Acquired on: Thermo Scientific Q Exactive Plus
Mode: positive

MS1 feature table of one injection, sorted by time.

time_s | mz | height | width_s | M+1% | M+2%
544 | 613.3964 | 6.0e5 | 3 | 70 | -
544 | 1180.7264 | 4.1e5 | 3 | 58 | -
545 | 450.7725 | 1.9e6 | 4 | 42 | -
545 | 442.2592 | 7.2e5 | 4 | 43 | -
545 | 444.2622 | 6.4e5 | 9 | 45 | -
547 | 580.3373 | 4.3e5 | 3 | 59 | -
547 | 540.3480 | 3.9e5 | 4 | 54 | -
548 | 591.3460 | 7.4e5 | 9 | 63 | -
548 | 550.2492 | 5.3e5 | 11 | - | -
549 | 391.2843 | 3.8e6 | 5 | 26 | 4
549 | 373.2739 | 1.7e6 | 4 | 25 | -
549 | 355.2633 | 6.7e5 | 4 | 33 | -
550 | 604.3664 | 3.8e6 | 3 | 58 | -
550 | 414.5979 | 3.8e6 | 3 | 60 | -
550 | 403.2470 | 2.9e6 | 3 | 53 | -
550 | 305.1861 | 2.1e6 | 6 | 19 | -
550 | 597.8561 | 1.7e6 | 6 | 55 | -
550 | 589.3428 | 9.5e5 | 5 | 68 | -
551 | 180.1020 | 1.3e6 | 6 | 11 | -
551 | 410.2578 | 7.0e5 | 6 | 50 | -
551 | 500.2389 | 6.6e5 | 4 | 30 | -
552 | 349.2123 | 6.3e5 | 4 | 25 | 9
553 | 481.2987 | 3.6e6 | 4 | 47 | -
553 | 472.7855 | 1.8e6 | 4 | 47 | -
553 | 464.2724 | 8.0e5 | 4 | 41 | -
553 | 466.2755 | 6.0e5 | 9 | 45 | -
554 | 563.2700 | 7.3e5 | 5 | 31 | -
554 | 613.3591 | 6.7e5 | 8 | 64 | -
554 | 265.1073 | 6.3e5 | 4 | - | -
556 | 417.9223 | 3.8e6 | 4 | 58 | -
556 | 628.3826 | 3.2e6 | 7 | 62 | -
556 | 626.3796 | 2.5e6 | 4 | 62 | -
556 | 184.1154 | 1.3e6 | 6 | 9 | -
556 | 424.9332 | 1.8e6 | 6 | 60 | -
556 | 619.8695 | 1.1e6 | 6 | 62 | -
556 | 611.3567 | 6.9e5 | 5 | 56 | -
556 | 413.5822 | 6.1e5 | 4 | 57 | -
556 | 419.2578 | 5.9e5 | 6 | 53 | -
557 | 263.1281 | 4.5e5 | 4 | - | -
557 | 267.1382 | 4.5e5 | 3 | 17 | -
